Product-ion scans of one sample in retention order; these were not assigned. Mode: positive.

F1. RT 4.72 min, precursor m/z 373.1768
Large, 25-100%: [175.0151 317.1098]
Small, 0-25%: [176.0169 261.0513 269.9454 307.9891 233.1082 251.1158 247.9313 243.0415 298.9845 216.1008 231.0771 197.0848 125.9883 221.1087 133.0649 225.0325 162.8587 309.0051 162.0024 206.1087]

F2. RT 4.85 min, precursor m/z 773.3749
Large, 25-100%: [331.1290 387.1915]
Small, 0-25%: [332.1320 388.1942 175.0141 231.0767 275.0661]

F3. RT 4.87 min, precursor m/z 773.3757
Large, 25-100%: [331.1281 387.1909]
Small, 0-25%: [388.1942 332.1327 175.0143 437.1908 275.0678 231.0769 389.1986 409.1721 333.1370]

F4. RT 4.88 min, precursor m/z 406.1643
Large, 25-100%: [331.1284 175.0140 387.1899]
Small, 0-25%: [332.1342 275.0642 231.0781 176.0166 147.1151 227.0455 232.0831 313.1629 306.2785 163.0717 312.1015 52.8985 170.0465 177.1224 229.0819 159.0306 181.0861 191.1689 294.0160]

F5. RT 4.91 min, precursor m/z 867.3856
Large, 25-100%: [453.1648 454.1685 437.1913]
Small, 0-25%: [455.1645 438.1946 521.2678]

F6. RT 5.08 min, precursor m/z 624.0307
Large, 25-100%: [622.0284]
Small, 0-25%: [540.0040 558.0141 477.9875]

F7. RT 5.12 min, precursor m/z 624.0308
Large, 25-100%: [622.0284]
Small, 0-25%: [540.0042 477.9875 558.0150 393.9689 455.9848 475.9918]

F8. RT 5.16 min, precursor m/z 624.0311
Large, 25-100%: [622.0280]
Small, 0-25%: [540.0045 477.9865 558.0136 475.9911]

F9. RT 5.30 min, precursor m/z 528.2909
Large, 25-100%: [229.1410 352.1514 185.1142 129.0535 155.1053 157.0837 180.1352]
Small, 0-25%: [230.1449 171.0995 125.0983 245.1337 197.0450 257.1715 110.1048 231.1502 226.1260 143.0680 335.1408 211.1315 109.1001 347.0644 164.9300]

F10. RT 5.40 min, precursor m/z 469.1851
Large, 25-100%: [469.1842]
Small, 0-25%: [184.0741 171.0525 133.0611 383.1452 234.1562 111.0832 135.0809 242.8526 251.0836 100.0403 241.0676 317.1012 337.2824 185.0829 312.2599 147.0767 192.1753 247.1243 328.0359 109.0936 134.0677]

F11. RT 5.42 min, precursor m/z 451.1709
Large, 25-100%: [451.1705]
Small, 0-25%: [311.2530 282.2790 155.0089 312.2584 184.0710 57.9751 199.0642 347.0535 104.1068 323.2384 223.9137 185.0883 280.1513 123.1184 112.0826 124.9958 147.1152 229.0800 309.9913 174.9862 271.0900]

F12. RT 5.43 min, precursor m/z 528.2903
Large, 25-100%: [229.1423 180.1366 129.0533 352.1467 157.0833 168.1756 155.1041 171.0995]
Small, 0-25%: [109.1017 142.0253 230.1449 197.0418 184.0738 200.1353 199.1297 245.1418 225.1080 168.0373 476.2810 369.1461 159.0998 185.1146]

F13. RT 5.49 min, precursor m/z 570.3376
Large, 25-100%: [184.0724]
Small, 0-25%: [312.1177 104.1060 256.0958 299.1118 185.0754 124.9988 368.1804 239.0869 222.0873 354.1657 258.1075 412.2103 383.2035 340.1497 223.0927 240.0922 210.0856 229.1446 464.3296 337.2684 428.2056]

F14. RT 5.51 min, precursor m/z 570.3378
Large, 25-100%: [184.0713]
Small, 0-25%: [104.1059 185.0753 313.2739 312.1157 299.1123 239.0871 124.9974 256.0976 129.1003 412.2010 210.0829 238.0811 222.0883 319.2463 428.1988 336.9739 270.1457 567.3691 175.0416 509.9796 281.9642]

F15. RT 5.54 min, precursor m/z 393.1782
Large, 25-100%: [393.1783]
Small, 0-25%: [184.0693 245.9384 207.2174 286.9796 308.9772 313.2265 347.2202 265.2630 270.1479 245.1160 307.9927 308.2265 285.1406 285.9501 210.0426 231.0851 295.7878 343.1965 322.8113 151.0738 351.9476]

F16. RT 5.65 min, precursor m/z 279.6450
Large, 25-100%: [184.0711 162.9450 180.9550 112.9906 124.9988 104.1072 136.9309]
Small, 0-25%: [118.9205 154.9411 192.9550 210.9648 98.9826 135.9230 198.9691 166.0616 163.0139 163.9512 131.0039 240.0940 228.9794 110.9755 137.0035]

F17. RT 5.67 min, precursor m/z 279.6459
Large, 25-100%: [184.0719 162.9454 180.9558 104.1073 112.9894 124.9984 118.9196]
Small, 0-25%: [154.9403 136.9295 210.9666 198.9647 166.0626 192.9576 208.0048 135.9231 139.0316 131.0025 107.0864 158.0371 95.0865 110.9754 163.9527]

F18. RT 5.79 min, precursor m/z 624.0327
Large, 25-100%: [622.0286]
Small, 0-25%: [540.0044 477.9882 558.0143 393.9688]

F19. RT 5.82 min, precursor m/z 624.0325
Large, 25-100%: [622.0287]
Small, 0-25%: [540.0042 477.9871 558.0143 475.9913 455.9850 393.9694]

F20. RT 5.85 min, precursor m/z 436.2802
Large, 25-100%: [393.1783 394.1849]
Small, 0-25%: [316.9298 155.1245 133.0668 92.0816 394.2278 349.2232 165.0271 184.0717 141.0197 385.8643 200.1004 361.9066 129.1071 192.9529 373.9163 204.1387 310.9440 173.0877 296.1982 377.2628]

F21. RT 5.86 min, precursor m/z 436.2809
Large, 25-100%: [393.1750 394.1773]
Small, 0-25%: [387.1424 148.0837 431.1906 252.1432 198.9662 322.1227 275.9025 208.1486 149.0990 181.0596 186.0823 347.1723 359.1102 154.9402 334.1341 253.0688 120.9971 168.1006 184.0719 194.1174]

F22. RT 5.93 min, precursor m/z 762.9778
Large, 25-100%: [104.1069]
Small, 0-25%: [515.3113 518.3195 459.2465 184.0718 515.8151 478.3259 105.1095 313.2719 762.9795 516.3154 496.3400 485.7734 359.1779 479.3340 497.3408 486.2765 519.3227 478.2664 240.0975 534.2869 460.2529]

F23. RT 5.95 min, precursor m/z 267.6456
Large, 25-100%: [162.9453 184.0720 104.1049 136.9290 112.9905 210.9664 118.9210 192.9545 180.9563 181.9654 198.9685 154.9395]
Small, 0-25%: [139.0314 163.0735 124.9984 166.0640 228.9704 98.9879 195.0658 105.1112 254.1674 185.0766]

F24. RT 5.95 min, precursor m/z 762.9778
Large, 25-100%: [104.1067 518.3179 459.2465 184.0734]
Small, 0-25%: [478.3275 515.8120 460.2494 515.3108 496.3411 485.7736 313.2730 519.3202 478.2544 762.9695 510.3515 240.0940 146.9826 516.3220 479.3309 359.1782 486.7775 482.7291]

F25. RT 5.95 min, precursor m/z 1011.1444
Large, 25-100%: [518.3198 459.2469 104.1071]
Small, 0-25%: [519.3221 496.3371 460.2517 515.3116 105.1110 184.0716 497.3437 510.3489]

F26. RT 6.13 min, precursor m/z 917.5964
Large, 25-100%: [480.3069 339.2880 438.2960 462.2957]
Small, 0-25%: [340.2918 481.3102 266.2824 439.2995 482.3593 284.2930 420.2852 308.2928 419.2533 482.3123 155.0091 216.0616 463.3026 198.0517 267.2868 341.2930]

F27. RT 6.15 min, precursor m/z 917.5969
Large, 25-100%: [339.2882 480.3064 438.2960 340.2904 462.2959]
Small, 0-25%: [481.3109 266.2814 439.3005 420.2857 284.2928 463.3008 308.2927 482.3557 419.2530 265.2515 155.0099 184.0723 198.0513 216.0630 341.2932 421.2862 104.1060]

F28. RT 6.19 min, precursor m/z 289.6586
Large, 25-100%: [184.0709 256.0016 269.0068 240.0981 181.0234 125.0005 237.9905 199.9373]
Small, 0-25%: [196.9276 104.1072 156.0198 259.0093 192.9569 214.9363 261.0060 239.9863 207.9194 252.9563 223.9963 166.0632 282.0144 198.9342]

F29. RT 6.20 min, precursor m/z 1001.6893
Large, 25-100%: [522.3539 480.3437 523.3566]
Small, 0-25%: [184.0727 481.3462 104.1070 1001.6890 482.3530 524.3586 504.3447 240.0980]

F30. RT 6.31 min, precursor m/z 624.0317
Large, 25-100%: [622.0285]
Small, 0-25%: [540.0041 477.9879 558.0141 393.9687 455.9845]

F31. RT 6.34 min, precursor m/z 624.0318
Large, 25-100%: [622.0287]
Small, 0-25%: [540.0048 477.9871 558.0145 393.9685]

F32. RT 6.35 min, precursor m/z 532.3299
Large, 25-100%: [471.2826 473.2610 104.1063 391.2814 472.2849 146.9810 474.2663]
Small, 0-25%: [327.2873 532.3373 392.2813 530.3555 475.2646 389.3018 105.1088 148.9873 429.2450 93.0695 184.0718 107.0844 109.1005 173.0252 332.2845]

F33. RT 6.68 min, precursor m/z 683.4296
Large, 25-100%: [683.4318]
Small, 0-25%: [184.0725 140.0684 622.0286 123.0412 341.3043 407.1810 186.0857 487.2859 183.1355 119.0886 291.2362 97.0979 256.1292 667.0208 419.1912 185.0754 636.4335 545.9792 104.1108 421.1938 145.0658]

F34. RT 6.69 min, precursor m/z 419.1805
Large, 25-100%: [419.1803]
Small, 0-25%: [285.1093 155.0662 174.9020 196.9774 263.0596 142.0589 359.2470 147.0405 197.0938 318.8662 305.2568 147.1152 196.0802 233.0640 295.1454 416.2356 133.0623 107.0848 152.0526 207.0486 255.1821]

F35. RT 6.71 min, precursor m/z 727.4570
Large, 25-100%: [727.4574]
Small, 0-25%: [184.0713 455.1514 435.1908 641.3383 724.4357 185.0763 313.2158 526.2778 339.2859 341.1318 177.1146 211.1071 200.1116 293.2211 216.2060 317.2002 403.4155 566.8104 618.8501 538.9700 127.1496]

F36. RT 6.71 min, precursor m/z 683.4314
Large, 25-100%: [683.4312]
Small, 0-25%: [184.0729 271.1486 238.0810 597.3246 140.0661 230.1101 622.0280 133.0891 615.2012 144.0811 351.1090 373.2131 337.9781 341.3108 200.1088 623.0278 259.1315 177.0855 274.9884 381.2821 464.2348]

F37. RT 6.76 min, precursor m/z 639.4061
Large, 25-100%: [639.4066]
Small, 0-25%: [184.0717 553.2941 185.0786 287.1429 166.0912 602.0363 133.0853 513.2769 341.2979 178.1214 328.1838 478.3805 613.4921 112.0554 318.0897 259.1125 547.4066 335.1193 417.6607 326.0446 103.0145]

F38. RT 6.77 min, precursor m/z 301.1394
Large, 25-100%: [136.9298 210.9658 301.1379 118.9188 192.9550]
Small, 0-25%: [154.9400 180.9600 230.9976 176.9572 184.0694 228.9839 162.9455 158.0382 161.9646 131.0887 169.1640 204.9860 139.1072 254.9887 102.9238 104.1051 147.1177]

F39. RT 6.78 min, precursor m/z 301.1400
Large, 25-100%: [184.0729 210.9644 192.9551 136.9304 162.9460 154.9411 112.9894 104.1065 240.0983 180.9534 130.9961 301.1394 109.0998]
Small, 0-25%: [299.1993 175.1441 172.9483 246.9870 181.8763 240.0260 118.9202 149.0164 159.0509]

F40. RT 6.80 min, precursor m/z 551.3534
Large, 25-100%: [551.3539]
Small, 0-25%: [367.3187 184.0721 489.2795 465.2448 293.2832 368.3218 506.3547 524.3679 98.9841 256.0208 104.1060 380.3124 173.0200 240.1006 186.0853 287.1434 282.0045 314.0259 525.3702 507.3595 341.3001]

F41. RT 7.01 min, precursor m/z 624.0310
Large, 25-100%: [622.0284]
Small, 0-25%: [540.0045 477.9878 558.0145 393.9690]

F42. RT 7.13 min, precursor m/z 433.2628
Large, 25-100%: [112.9971 169.0242 354.1950 433.2583]
Small, 0-25%: [431.2467 191.0038 321.2309 319.2075 198.0280 192.0156 136.8544 156.0398 355.1772 178.0924 107.0875 282.1640 239.9871 228.0672 315.1601 174.0858 193.0250 232.0560]

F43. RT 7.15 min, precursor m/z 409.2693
Large, 25-100%: [112.9989 169.0249]
Small, 0-25%: [170.0280 184.0713 111.1142 264.2639 94.9882 151.0155 124.9966]

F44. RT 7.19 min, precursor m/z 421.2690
Large, 25-100%: [169.0244 419.2748 112.9988 155.0108]
Small, 0-25%: [378.1865 69.9217 246.9275 170.0830 145.1712 331.2189 133.0652 184.0710 265.2497 306.2475 223.1707 139.0251 375.3206 117.9596 94.9902 186.1933 357.3004 54.9110]

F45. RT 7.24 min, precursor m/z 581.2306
Large, 25-100%: [581.2311 393.0763 346.1720 260.1599 465.2288 525.1677 219.1693 231.0745 347.1695]
Small, 0-25%: [193.1199 501.3643 466.2277 161.1262 175.1070 526.1718 184.0687 301.1353 213.0605 394.0859 157.0018 393.3388 276.0762]

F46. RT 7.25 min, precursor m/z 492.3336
Large, 25-100%: [320.3239 338.3325 321.3271]
Small, 0-25%: [492.3356 418.2983 339.3407 474.3260 184.0707 419.2981 155.0105 98.9807 322.3262 355.2110 150.9395 333.3006 168.9569 175.0081 198.0454 124.0954 447.2027 250.2518 275.0599]

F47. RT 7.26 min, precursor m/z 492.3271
Large, 25-100%: [320.3189]
Small, 0-25%: [338.3292 321.3218 492.3270 339.3333 418.2896 474.3190 155.0058 184.0696 109.0982 322.3223 98.9815 98.0934 340.3356 221.1029]

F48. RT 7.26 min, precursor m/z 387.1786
Large, 25-100%: [175.0078 231.0694 227.0373 331.1171]
Small, 0-25%: [275.0605 332.1185 231.9576 175.1172 283.0875 176.0153 181.0321 101.0575 238.9911 371.6665 339.2032 113.0955 107.0839 148.1150 165.9525 114.0849 105.0669 253.0919]

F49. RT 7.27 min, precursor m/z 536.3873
Large, 25-100%: [184.0663 104.1034]
Small, 0-25%: [536.3860 124.9963 355.3034 166.0559 105.1066 475.2510 186.0733 339.2082 520.3576 226.0440 122.0206 185.0686 296.6744 52.0215 534.2373 308.1709 353.0630 296.9449 465.1908 267.0151]

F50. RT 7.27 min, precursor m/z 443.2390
Large, 25-100%: [331.1177 175.0078 231.0696 387.1756]
Small, 0-25%: [332.1224 275.0574 441.2142 333.1258 181.0210 193.0202 276.0631 101.0555 120.0852 140.0607 227.0377 284.1084 330.2933 201.1609 263.0943 335.1809 216.0353 332.1999]

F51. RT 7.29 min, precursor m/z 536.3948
Large, 25-100%: [184.0695 104.1032]
Small, 0-25%: [185.0738 124.9968 181.0243 253.0707 168.0301 240.0255 181.1206 190.9780 393.0541 419.0912 534.4711 190.1301 241.9727 362.1577 265.1291 262.9618 340.2162 166.0613 166.0806 258.1203]

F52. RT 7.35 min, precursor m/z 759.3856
Large, 25-100%: [184.0721]
Small, 0-25%: [409.1947 391.2807 391.1857 389.2635 392.2017 390.2642 119.0830 185.0746 496.3451]

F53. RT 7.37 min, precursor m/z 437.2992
Large, 25-100%: [113.0002]
Small, 0-25%: [155.0069 169.0253 373.2249 140.0688 184.0762 335.1521 341.1027 238.1364 131.9504 290.8924 94.9902 167.0199 212.0439 254.0278 163.1506 140.9962 212.1134 187.0352 258.8630 209.1995 276.1633]

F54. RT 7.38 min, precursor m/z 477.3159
Large, 25-100%: [477.3170]
Small, 0-25%: [308.3292 169.0253 309.3304 365.2975 355.2171 326.3483 427.3110 361.2680 333.2843 249.0531 179.1815 118.0719 462.3312 141.0953 377.1806 280.1681 473.0435 170.9955 208.1457 95.0852 172.9884]

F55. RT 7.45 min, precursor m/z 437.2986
Large, 25-100%: [169.0244 112.9992]
Small, 0-25%: [140.0671 109.1018 322.2467 98.9823 184.0729 266.2782 171.0279 94.9885 155.0057 123.1140 114.0037 121.0342 111.1209 150.9443 257.0781 193.1132 261.0614 388.2614 170.0293 217.1130]

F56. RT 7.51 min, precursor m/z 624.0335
Large, 25-100%: [622.0283]
Small, 0-25%: [540.0040 477.9872 558.0139 393.9684 475.9912]

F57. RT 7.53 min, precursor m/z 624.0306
Large, 25-100%: [622.0286]
Small, 0-25%: [540.0049 558.0150 477.9874 455.9842 393.9693 475.9921]

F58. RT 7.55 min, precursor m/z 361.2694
Large, 25-100%: [361.2676]
Small, 0-25%: [317.2073 196.9747 136.9353 184.0759 130.0823 230.0135 167.0506 245.1191 105.0296 147.1185 231.0427 141.1070 197.9299 192.1063 225.1050 142.9976 153.0150 204.0875 325.3698 154.9413 195.0322]

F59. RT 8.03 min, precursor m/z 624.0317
Large, 25-100%: [622.0284]
Small, 0-25%: [540.0040 477.9877 558.0145 393.9682 475.9923 455.9852]

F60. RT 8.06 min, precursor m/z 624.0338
Large, 25-100%: [622.0286]
Small, 0-25%: [540.0049 477.9869 558.0142 475.9914]

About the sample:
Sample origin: Homo sapiens
Acquired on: maXis
Material: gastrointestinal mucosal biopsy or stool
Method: organic extract, maXis
Dataset: Human dataset
